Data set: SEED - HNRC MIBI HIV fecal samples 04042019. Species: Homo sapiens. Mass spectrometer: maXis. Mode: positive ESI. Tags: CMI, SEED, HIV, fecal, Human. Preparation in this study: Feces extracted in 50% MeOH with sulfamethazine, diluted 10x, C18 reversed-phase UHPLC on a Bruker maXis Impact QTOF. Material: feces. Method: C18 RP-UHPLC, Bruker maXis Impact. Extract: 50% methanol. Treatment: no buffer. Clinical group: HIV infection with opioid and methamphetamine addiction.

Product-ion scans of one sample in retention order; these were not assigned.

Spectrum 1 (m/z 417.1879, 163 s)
        M/Z intensity %
=======================
    86.0974           2
    99.0449           2
   110.0720           2
   117.0544           4
   129.1027           2
   136.0742           1
   150.0617           1
   174.0785           2
   175.1216           1
   187.0070           1
   191.1036         100
   192.1046          10
   205.0173           4
   217.1191          41
   218.1230           5
   223.0274           3
   223.1533           1
   241.0385           1
   241.1191           6
   245.1179           1
   253.1224           2
   255.1381           1
   281.1487           1
   283.1285           1
   285.0999           1
   289.1408           4
   301.1404          64
   302.1426          14
   303.1453           2
   309.1475           2
   327.1562          14
   328.1599           3
   363.1579           1
   399.1757           5
   400.1822           1
   417.1880           4

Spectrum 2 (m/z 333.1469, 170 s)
        M/Z intensity %
=======================
    84.0803           5
    92.0503           4
   108.0426           4
   110.0714           5
   120.0799          14
   128.0683           6
   134.0976           7
   146.0939           6
   149.0605           5
   151.0703           6
   156.0097          15
   158.0918           4
   174.1282           7
   189.0414           5
   189.0879         100
   190.0898          10
   207.1134           4
   237.0934           7
   241.0833           7
   244.1785           4
   286.0997          11

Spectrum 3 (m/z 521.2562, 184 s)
        M/Z intensity %
=======================
   107.0854           5
   110.0673           7
   116.0734           8
   120.0808           8
   129.1024           7
   136.0740           8
   143.1166           7
   159.0904           9
   172.0050           8
   173.1280          11
   180.1016           7
   190.0491           5
   197.1297           8
   199.1089           6
   208.0933           8
   210.0864           6
   213.0916           6
   225.1307           5
   229.1153           5
   242.1545           5
   244.1126           5
   245.1295           5
   257.0995           8
   273.1129           7
   290.1106           5
   328.1724           5
   357.1634           6
   401.1383           5
   422.1783           7
   423.1849           5
   465.2012           6
   519.2768           7
   521.2570         100

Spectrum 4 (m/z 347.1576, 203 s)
        M/Z intensity %
=======================
    84.0825           5
   107.0486           5
   120.0784           7
   130.0673           5
   131.0480           5
   148.0737          16
   159.0964           5
   168.0985           4
   204.0638          51
   205.0536           5
   219.0700           5
   281.1472           4
   317.0290           5
   347.1592         100

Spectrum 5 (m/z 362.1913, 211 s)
        M/Z intensity %
=======================
    89.0597          41
   109.0676          27
   119.0870          21
   130.0653          38
   133.0841          21
   156.0104          23
   170.0644          22
   180.1024          56
   182.0993          39
   206.1233          24
   207.1191          18
   218.1164          23
   235.1399          48
   267.0817          32
   298.1254          19
   362.1918         100

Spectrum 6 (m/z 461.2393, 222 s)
        M/Z intensity %
=======================
    86.0975           2
    97.0391           2
   120.0793           2
   122.0951           1
   123.0537           2
   126.0906           4
   138.0913           3
   139.0502           3
   145.0208           1
   151.0482           1
   156.0107           2
   157.0597          13
   166.0545           1
   166.0866           5
   168.1027           2
   180.1015         100
   181.1047          13
   184.0071           2
   227.9949           2
   263.1254           1
   276.1363           3
   294.1451           2
   306.1919           1
   336.1526          11
   337.1606           2
   370.2740           1
   371.2858           2
   381.1634           2
   396.2919           2
   397.2819           1
   412.2809           1
   414.2994          11
   415.3064           5
   458.2896          15
   459.2923          10
   461.2332           1

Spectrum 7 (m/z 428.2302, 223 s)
        M/Z intensity %
=======================
    67.0536           4
    89.0600           5
    98.0040           7
   126.0927           4
   129.0664           5
   130.0871           5
   133.0873           7
   144.0768           6
   156.0748           6
   159.1090           4
   166.0875           4
   180.1014          12
   181.1072           5
   185.0715           4
   192.1009           5
   213.1010           4
   221.0973           4
   240.1034           4
   251.1583           4
   265.0555           7
   278.1124           4
   294.1040           4
   335.0910           5
   389.1906          13
   401.1882           5
   411.1036           7
   428.2300         100

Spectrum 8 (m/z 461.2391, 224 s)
        M/Z intensity %
=======================
    83.0845           2
    97.0406           2
   120.0808           2
   121.0868           1
   126.0909           6
   133.0302           1
   138.0919           1
   139.0499           3
   157.0600          11
   158.0646           2
   166.0862           1
   168.1021           2
   180.1012         100
   181.1040          12
   207.1129           3
   215.1082           2
   276.1364           1
   305.1860           2
   336.1561           5
   370.2744           2
   371.2817           2
   396.2901           3
   412.2820           2
   414.3012          13
   415.3056           7
   458.2904          17
   459.2932           9

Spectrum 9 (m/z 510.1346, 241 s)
        M/Z intensity %
=======================
   146.0193           2
   172.0046           3
   172.0725           1
   180.1017           3
   202.1580           1
   237.1951           2
   259.1775          12
   260.1809           3
   408.1910           2
   413.1506           4
   414.3354           6
   415.3422           2
   430.1770         100
   430.3337           2
   431.1795          28
   432.1766           5
   433.1825           1

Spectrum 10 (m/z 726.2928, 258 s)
        M/Z intensity %
=======================
    69.0331          20
   113.0590          47
   114.0628           8
   156.0093          10
   172.0058          23
   180.1006          16
   202.1579           8
   220.1654           9
   237.1967          12
   238.1171           7
   245.1642           9
   257.0945          15
   258.1034           6
   261.1597           6
   263.1730          32
   264.1775           5
   281.1868          15
   286.0947           6
   299.1385           5
   301.1566           6
   392.1986           6
   393.2379          11
   408.1946         100
   409.1960          19
   410.1965           8
   421.1660           7
   421.2243           5
   425.2716           5
   450.2062           8
   452.1848           8
   545.2716           6
   570.2534          26
   571.2540           9
   724.3714           7

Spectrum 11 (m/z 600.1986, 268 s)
        M/Z intensity %
=======================
   124.0380           2
   150.0921           2
   156.0087           3
   156.0790           2
   180.1002           4
   200.1406           3
   202.1545           5
   203.1627           3
   208.0949           2
   210.0389           6
   263.1748           2
   293.0931           5
   294.0849           3
   309.0839           9
   334.1277           6
   342.0950           2
   367.1269           6
   385.1372          10
   397.1561           2
   407.2207           3
   413.1542           3
   414.1465           2
   425.2345           3
   426.2317           6
   427.2339           2
   430.1733           2
   538.1970           5
   540.2124           6
   541.2016           3
   582.1882          26
   583.1915          11
   584.2009          15
   585.1917           6
   597.2222           2
   597.3524           2
   600.1984         100

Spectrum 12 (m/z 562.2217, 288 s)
        M/Z intensity %
=======================
    86.0968           4
    92.0490           4
   100.1115           2
   108.0439          12
   113.0594           2
   120.0799           5
   129.0680          15
   130.0721           2
   131.0852           5
   146.0603           2
   146.0963           4
   147.0648           4
   156.0108         100
   157.0141           7
   158.0074           2
   172.0056           3
   172.0753           3
   189.1016           9
   190.1041           2
   200.1428           3
   202.1587          21
   203.1615           3
   208.0954           4
   241.1007           7
   245.1644          48
   246.1666           6
   261.1589          14
   262.1625           2
   263.1747          14
   389.2054           3
   391.2229           2
   392.2024           2
   406.1787           3
   409.2326           7
   418.1792          10
   419.1850           2

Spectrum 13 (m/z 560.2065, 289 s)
        M/Z intensity %
=======================
    69.0337           2
    86.0969           3
    92.0491           5
   100.1117           2
   108.0443          13
   111.0449           2
   120.0800           5
   129.0684          13
   130.0695           2
   131.0851           4
   146.0946           4
   147.0646           3
   147.0777           3
   156.0112         100
   157.0146           3
   172.0061           3
   180.0988           2
   188.0709           2
   189.1011          10
   200.1436           5
   202.1587          25
   203.1616           2
   208.0943           2
   218.1544           4
   241.1004           6
   245.1641          33
   261.1616          11
   263.1736          12
   316.1181           2
   371.1934           3
   389.2076          10
   390.2097           3
   391.2218           2
   409.2324           3
   418.1792           6
   434.1718           2

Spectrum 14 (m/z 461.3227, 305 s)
        M/Z intensity %
=======================
    83.0864           4
    95.0865           6
   107.0846           4
   119.0842           6
   133.0994           4
   135.1164           4
   145.1005           6
   147.1147           4
   149.1329           6
   151.0749           4
   151.1059           3
   157.1018           5
   159.1171           3
   161.1282           3
   165.0898           4
   169.1031           5
   171.1177           6
   173.1336           4
   177.1276           4
   187.1449           6
   201.1255           4
   207.1359           3
   243.1322           3
   253.1893           3
   261.1455           6
   275.2017           5
   276.1383           3
   281.1756           5
   313.2157           4
   315.2314           3
   336.1875           4
   445.2605           4
   458.2437           4
   459.2381           5
   459.3086           3
   461.3225         100

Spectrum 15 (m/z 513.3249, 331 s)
        M/Z intensity %
=======================
    81.0697          38
    95.0854          50
   119.0860          41
   121.0639          42
   121.1011          34
   129.0718          34
   133.1018          36
   135.0811          34
   145.1013          39
   159.1158          32
   161.1315          37
   171.1170          66
   175.1083          37
   185.1324          33
   199.1107          58
   201.1263          47
   209.1308          35
   217.1210         100
   219.1349          64
   221.1529          36
   229.1208          41
   231.1354          33
   243.1391          51
   245.1524          46
   261.1472          51
   263.1630          76
   277.1419          33
   311.1995          55
   315.2312          41
   327.1918          57
   347.2274          32
   413.2352          48
   431.2495          57
   441.2971          42
   495.3042          35
   511.3018          47

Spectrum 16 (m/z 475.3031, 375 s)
        M/Z intensity %
=======================
    81.0711          18
    95.0846          19
    97.0643          12
   105.0716          22
   107.0872          26
   119.0866          25
   133.1016          17
   145.1009          23
   147.1155          25
   157.1001          18
   159.1138          22
   161.0960          15
   161.1314          17
   165.0927          34
   173.1299          31
   175.1085          12
   181.0999          12
   189.1651          14
   191.1053          12
   249.1863          15
   273.2179          13
   423.3289          19
   457.2858          16
   459.3050          32
   472.3160          14
   473.2911          45
   475.3005         100

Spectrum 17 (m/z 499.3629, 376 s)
        M/Z intensity %
=======================
    81.0698          59
    95.0866          43
   101.0596          34
   105.0682          42
   107.0817          39
   111.0420          30
   111.0806          32
   121.0996          70
   123.1162          45
   131.0837         100
   133.1011          67
   135.1148          34
   147.1148          60
   149.0990          48
   161.1318          45
   163.1482          30
   171.1173          47
   173.1311          46
   175.1477          49
   177.1601          51
   185.1306          42
   201.1613          46
   203.1438          31
   205.1233          36
   219.1392          38
   221.1522          41
   233.1573          30
   237.1462          35
   247.2379          31
   331.2638          50
   347.2894          30
   427.3176          39
   463.3467          33
   483.3102          41
   497.2903          55
   497.3554          78

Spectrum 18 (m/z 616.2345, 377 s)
        M/Z intensity %
=======================
   121.1022          15
   140.0671          12
   180.1048          16
   204.9740          12
   351.9582          17
   353.9641          11
   393.9677          30
   415.9723          20
   455.9914          40
   457.9828          12
   464.6743          16
   475.9947          24
   477.9922          35
   540.0065         100
   543.2890          13
   551.1982          16
   558.0287          21
   567.2929          12
   613.3237          19
   616.2385          49

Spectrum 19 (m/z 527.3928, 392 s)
        M/Z intensity %
=======================
    81.0702          32
    93.0700          69
    95.0860          54
    97.0620          40
   107.0853          80
   109.1022          34
   123.1157          61
   131.0858          42
   133.1017          61
   135.1163          40
   145.0985          55
   147.1168          54
   149.0972          58
   149.1302          69
   151.1126          32
   160.1204          47
   161.0970          32
   165.1273          31
   171.1157          42
   173.1312          29
   175.1459          30
   183.1117          31
   191.1427          28
   205.0820          42
   221.1517          61
   235.1673          42
   245.2242          30
   290.1842          41
   299.2013          32
   345.2729          36
   427.3643          30
   473.3648          36
   491.3712          37
   509.3301          37
   511.3394          65
   525.3165         100

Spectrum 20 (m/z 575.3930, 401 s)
        M/Z intensity %
=======================
   181.1329           6
   281.1712           7
   305.1751           5
   309.1967           7
   336.2211           6
   337.2261           5
   555.3701           9
   557.3779           5
   573.3777          43
   575.3932         100

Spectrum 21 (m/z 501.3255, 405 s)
        M/Z intensity %
=======================
   215.1820          22
   261.1440          25
   263.1621          39
   279.1595          31
   337.2703          24
   483.3101          23
   485.3297          24
   498.3268          24
   499.3137          95
   499.3725         100

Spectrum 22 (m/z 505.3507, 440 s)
        M/Z intensity %
=======================
    81.0697           4
    87.0450           4
    95.0854           6
    99.0449           3
   101.0596           4
   107.0864           6
   131.0871           3
   137.1321           4
   147.0780           4
   149.1312           4
   165.1262           4
   189.1622           4
   191.1814           4
   223.1637           4
   241.1984           4
   251.2019           6
   253.1416           9
   277.2201           4
   281.1712           6
   329.2478           3
   473.3574           4
   487.3366           4
   489.2917           4
   502.3979           4
   503.3333         100
   505.3479          65

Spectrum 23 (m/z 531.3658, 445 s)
        M/Z intensity %
=======================
   201.1617           7
   281.1743          14
   307.1863           5
   309.2080           9
   515.3679           7
   529.3497          20
   531.3690         100

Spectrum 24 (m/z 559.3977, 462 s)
        M/Z intensity %
=======================
   175.1478           3
   309.2009           5
   543.4000          11
   544.4029           5
   556.3583           4
   557.3833          21
   557.4561           7
   559.3958         100

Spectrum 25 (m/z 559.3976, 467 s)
        M/Z intensity %
=======================
   337.2347           7
   543.4037           7
   557.3785          22
   557.4482           6
   559.3970         100

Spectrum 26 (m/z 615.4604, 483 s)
        M/Z intensity %
=======================
   235.1306          11
   317.2067           4
   319.2223           9
   336.2269           7
   575.3581           4
   581.3823           7
   583.3781           5
   597.4410           5
   612.4332           5
   613.4407          21
   615.4619         100

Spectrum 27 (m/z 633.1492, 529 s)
        M/Z intensity %
=======================
    73.0465           1
   207.0323           1
   208.0330           1
   223.0626           3
   224.0644           2
   225.0594           2
   267.0007           1
   268.0000           1
   268.9944           2
   269.9991           1
   281.0491           1
   282.0457           1
   283.0486           2
   285.0077           1
   286.0079           1
   287.0066           1
   299.0604           2
   300.0682           1
   301.0593           3
   302.0600           1
   329.2439           1
   343.0135           1
   355.0672           4
   356.0704           4
   357.0677           8
   358.0674           3
   360.0231           1
   361.0214           1
   373.1083           1
   630.4722           1
   633.1499         100

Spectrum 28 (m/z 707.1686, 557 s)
        M/Z intensity %
=======================
   184.8867           1
   223.0718           1
   284.8162           2
   355.0648           2
   356.0673           2
   357.0670           4
   358.0686           2
   360.0315           1
   361.0257           1
   707.1685         100

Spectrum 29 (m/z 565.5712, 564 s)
        M/Z intensity %
=======================
   184.8896          10
   242.8446           6
   281.2971          19
   282.2797          88
   283.2826          24
   284.2803           6
   299.3062          26
   300.3090           6
   309.3269          26
   310.3116         100
   311.3116          22
   327.3383          18
   328.3403           7
   342.7733           6
   565.5650           6

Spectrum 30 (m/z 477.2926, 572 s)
        M/Z intensity %
=======================
    91.0551           6
   147.1181           9
   177.0070           4
   184.8866          14
   244.8437           4
   251.0530           4
   253.0419         100
   254.0462          19
   307.1083           6
   309.1043          48
   310.1077          10
   365.1698          24
   366.1657           9
   461.2614           8

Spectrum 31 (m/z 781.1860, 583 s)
        M/Z intensity %
=======================
   185.8830           1
   223.0632           2
   226.9526           1
   242.8440           1
   244.8453           1
   266.9974           1
   281.0476           2
   284.8138           2
   285.0085           1
   287.0123           1
   289.0023           1
   300.0589           1
   301.0594           1
   341.0169           2
   342.0172           1
   343.7776           1
   355.0693           5
   356.0682           2
   357.0672           3
   361.0307           1
   371.0966           3
   372.1051           1
   373.0988           1
   429.0872           1
   431.0953           1
   432.0843           1
   781.1876         100

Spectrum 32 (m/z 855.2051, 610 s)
        M/Z intensity %
=======================
    80.9477           3
   158.9639           3
   190.8994           3
   223.0631           2
   281.0492           4
   285.0073           3
   299.0631           7
   300.0589           3
   355.0701          14
   356.0706           6
   357.0666          10
   359.0289           3
   371.1079           4
   372.1019           2
   373.0978           7
   429.0860           4
   855.2061         100

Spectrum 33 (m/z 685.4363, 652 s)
        M/Z intensity %
=======================
   158.9629           1
   685.4354         100

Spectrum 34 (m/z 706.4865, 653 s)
        M/Z intensity %
=======================
    90.9774           6
   158.9646           7
   200.9516          13
   216.9200           7
   226.9527          17
   355.0646           5
   495.2778          11
   551.3331          33
   552.3309           6
   553.3218           6
   607.3931          36
   608.3986          16
   663.4527          37
   664.4573          13
   703.4577           6
   703.7182          10
   703.9669           5
   704.4811           8
   704.7172           5
   706.4818         100

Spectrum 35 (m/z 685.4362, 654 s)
        M/Z intensity %
=======================
   685.4358         100

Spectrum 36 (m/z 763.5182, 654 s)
        M/Z intensity %
=======================
    90.9764           4
   101.0710         100
   102.0718           7
   216.9240          12
   218.9174           5
   226.9513          15
   420.8813           4
   706.8120           3

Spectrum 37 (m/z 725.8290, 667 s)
        M/Z intensity %
=======================
    90.9772           6
   158.9622          10
   216.9216           9
   218.9184           5
   226.9522          38
   685.4371          67
   686.4393          27
   687.4451          14
   725.8300         100

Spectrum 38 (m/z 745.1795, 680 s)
        M/Z intensity %
=======================
   184.8893           6
   200.9531           7
   216.9195          14
   226.9495           9
   559.5176          21
   560.5277           8
   743.4949           6
   745.1750         100

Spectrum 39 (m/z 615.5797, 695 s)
        M/Z intensity %
=======================
   158.9639           4
   615.5801         100
